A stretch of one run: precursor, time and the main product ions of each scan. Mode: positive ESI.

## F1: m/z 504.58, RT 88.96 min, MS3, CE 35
High, above 30% of base peak	445.318 446.372 444.439
Mid, 5-30%	162.994

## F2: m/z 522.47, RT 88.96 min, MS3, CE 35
High, above 30% of base peak	504.478
Low, below 5%	184.124

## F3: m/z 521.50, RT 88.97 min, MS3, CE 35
High, above 30% of base peak	503.569 184.055

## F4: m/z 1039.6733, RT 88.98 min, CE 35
High, above 30% of base peak	520.433
Mid, 5-30%	502.392 623.332 534.352

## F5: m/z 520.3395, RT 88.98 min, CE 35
High, above 30% of base peak	502.411 503.461
Mid, 5-30%	183.998

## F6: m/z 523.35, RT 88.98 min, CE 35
High, above 30% of base peak	505.457 504.464
Mid, 5-30%	184.036 186.009 503.412 185.129

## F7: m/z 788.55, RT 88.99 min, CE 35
High, above 30% of base peak	603.505
Mid, 5-30%	698.157

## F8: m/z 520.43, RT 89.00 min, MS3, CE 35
High, above 30% of base peak	502.479
Mid, 5-30%	184.052

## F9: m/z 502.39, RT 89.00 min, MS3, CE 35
High, above 30% of base peak	443.343

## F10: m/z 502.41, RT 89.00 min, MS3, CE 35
High, above 30% of base peak	443.273
Mid, 5-30%	444.366

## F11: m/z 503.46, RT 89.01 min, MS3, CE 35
High, above 30% of base peak	444.323
Mid, 5-30%	443.610
Low, below 5%	163.016

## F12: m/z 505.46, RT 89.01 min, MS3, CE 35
High, above 30% of base peak	446.334
Mid, 5-30%	445.300

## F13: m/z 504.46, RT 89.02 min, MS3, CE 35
High, above 30% of base peak	446.402 445.385
Mid, 5-30%	182.931
Low, below 5%	443.642

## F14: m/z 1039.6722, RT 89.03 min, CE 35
High, above 30% of base peak	520.333 502.424
Mid, 5-30%	623.250 534.518

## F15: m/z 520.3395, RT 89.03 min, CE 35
High, above 30% of base peak	502.422 503.487
Mid, 5-30%	183.996

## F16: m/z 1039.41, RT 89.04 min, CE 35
High, above 30% of base peak	520.346 502.421
Mid, 5-30%	623.274 534.452

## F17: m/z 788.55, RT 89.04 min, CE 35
High, above 30% of base peak	603.539

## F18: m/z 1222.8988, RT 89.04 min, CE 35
High, above 30% of base peak	703.444 520.424
Mid, 5-30%	502.377 806.536 685.365
Low, below 5%	1204.279 1090.041

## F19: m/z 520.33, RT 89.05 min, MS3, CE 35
High, above 30% of base peak	502.456
Mid, 5-30%	184.067

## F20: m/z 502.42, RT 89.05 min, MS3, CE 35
High, above 30% of base peak	443.336
Mid, 5-30%	307.438

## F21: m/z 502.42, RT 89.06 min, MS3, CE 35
High, above 30% of base peak	443.294
Mid, 5-30%	444.294

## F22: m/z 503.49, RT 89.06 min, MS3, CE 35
High, above 30% of base peak	444.284
Mid, 5-30%	443.398

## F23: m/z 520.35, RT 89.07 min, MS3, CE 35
High, above 30% of base peak	502.356
Mid, 5-30%	184.031

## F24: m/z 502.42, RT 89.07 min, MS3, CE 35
High, above 30% of base peak	443.326

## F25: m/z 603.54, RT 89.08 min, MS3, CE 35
High, above 30% of base peak	266.873 205.162 529.826 263.300 249.331
Mid, 5-30%	319.482

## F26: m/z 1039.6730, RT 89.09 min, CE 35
High, above 30% of base peak	520.392 502.430
Mid, 5-30%	623.206 534.536

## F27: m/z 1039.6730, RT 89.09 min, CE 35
High, above 30% of base peak	520.400 521.397 502.437
Mid, 5-30%	503.504 623.284 534.464
Low, below 5%	624.350

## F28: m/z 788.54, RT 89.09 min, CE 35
High, above 30% of base peak	603.664
Mid, 5-30%	603.061
Low, below 5%	690.615 475.283

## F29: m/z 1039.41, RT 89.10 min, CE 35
High, above 30% of base peak	520.461 502.498
Mid, 5-30%	623.382 534.353

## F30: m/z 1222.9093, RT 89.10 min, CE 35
High, above 30% of base peak	703.325 520.408
Mid, 5-30%	502.328 806.571 1091.164

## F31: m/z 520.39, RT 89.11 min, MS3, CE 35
High, above 30% of base peak	502.402
Mid, 5-30%	184.027

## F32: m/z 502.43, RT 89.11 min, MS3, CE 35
High, above 30% of base peak	443.344

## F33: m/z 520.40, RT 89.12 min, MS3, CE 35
High, above 30% of base peak	502.406
Mid, 5-30%	184.000

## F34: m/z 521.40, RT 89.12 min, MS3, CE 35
High, above 30% of base peak	503.378
Mid, 5-30%	184.132

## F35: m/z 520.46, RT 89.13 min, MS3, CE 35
High, above 30% of base peak	502.406
Mid, 5-30%	184.046

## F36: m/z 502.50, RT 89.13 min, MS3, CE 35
High, above 30% of base peak	443.347
Mid, 5-30%	193.313
Low, below 5%	156.712

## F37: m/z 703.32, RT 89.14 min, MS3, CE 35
High, above 30% of base peak	502.381 520.316
Mid, 5-30%	685.318 229.288 560.445 574.775 644.549

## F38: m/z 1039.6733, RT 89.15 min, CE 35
High, above 30% of base peak	520.350 502.430
Mid, 5-30%	521.376 623.312 503.458 534.492

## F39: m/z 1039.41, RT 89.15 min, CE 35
High, above 30% of base peak	520.422 502.496
Mid, 5-30%	623.242 534.517

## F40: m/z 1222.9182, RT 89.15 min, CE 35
High, above 30% of base peak	703.385
Mid, 5-30%	520.372 502.453 806.542 1090.099

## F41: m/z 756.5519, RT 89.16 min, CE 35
High, above 30% of base peak	424.104 543.890
Mid, 5-30%	344.601 271.461

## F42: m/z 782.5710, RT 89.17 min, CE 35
High, above 30% of base peak	496.459 622.167
Mid, 5-30%	709.091 480.318 379.379 599.309 738.762

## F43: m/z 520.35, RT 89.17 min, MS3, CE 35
High, above 30% of base peak	502.503
Mid, 5-30%	183.990

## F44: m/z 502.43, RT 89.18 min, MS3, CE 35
High, above 30% of base peak	443.291
Mid, 5-30%	180.401 444.311
Low, below 5%	162.992

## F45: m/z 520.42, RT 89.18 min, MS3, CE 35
High, above 30% of base peak	502.501
Mid, 5-30%	184.128

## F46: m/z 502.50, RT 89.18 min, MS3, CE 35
High, above 30% of base peak	443.293

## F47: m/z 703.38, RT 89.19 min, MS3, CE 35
High, above 30% of base peak	520.608 639.642 502.534
Mid, 5-30%	553.567

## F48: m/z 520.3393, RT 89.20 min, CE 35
High, above 30% of base peak	502.390
Mid, 5-30%	183.963

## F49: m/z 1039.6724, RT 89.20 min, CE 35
High, above 30% of base peak	520.367 502.402
Mid, 5-30%	521.433 623.271 534.444 503.368

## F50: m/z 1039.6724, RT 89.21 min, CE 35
High, above 30% of base peak	521.348 520.370
Mid, 5-30%	503.479 502.488 522.445 624.275 623.267 504.472 534.371 535.371

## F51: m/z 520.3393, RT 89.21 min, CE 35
High, above 30% of base peak	503.422 504.495
Mid, 5-30%	183.994
Low, below 5%	185.088

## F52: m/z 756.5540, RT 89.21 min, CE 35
High, above 30% of base peak	682.060 496.294 751.781 551.212
Mid, 5-30%	402.110

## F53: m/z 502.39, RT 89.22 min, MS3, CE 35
High, above 30% of base peak	443.242

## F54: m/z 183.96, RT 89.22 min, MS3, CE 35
High, above 30% of base peak	85.975
Mid, 5-30%	124.855 165.911

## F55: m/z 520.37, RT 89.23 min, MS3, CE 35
High, above 30% of base peak	502.481
Mid, 5-30%	184.060

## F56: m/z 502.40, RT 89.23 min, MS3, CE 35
High, above 30% of base peak	443.358
Mid, 5-30%	444.330

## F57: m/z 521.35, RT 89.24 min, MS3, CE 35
High, above 30% of base peak	503.459
Mid, 5-30%	502.551 184.056 185.050

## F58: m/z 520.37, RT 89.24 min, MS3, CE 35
High, above 30% of base peak	502.491
Mid, 5-30%	184.014

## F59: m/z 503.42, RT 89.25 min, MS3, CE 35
High, above 30% of base peak	444.311
Mid, 5-30%	443.464

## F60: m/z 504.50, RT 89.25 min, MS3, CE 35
High, above 30% of base peak	445.308
Mid, 5-30%	444.271

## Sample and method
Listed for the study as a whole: food metagenome, blank sample
Acquired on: LTQ-FT (Thermo Fisher Scientific)
Sample: organism: food metagenome; food: Bread
Title: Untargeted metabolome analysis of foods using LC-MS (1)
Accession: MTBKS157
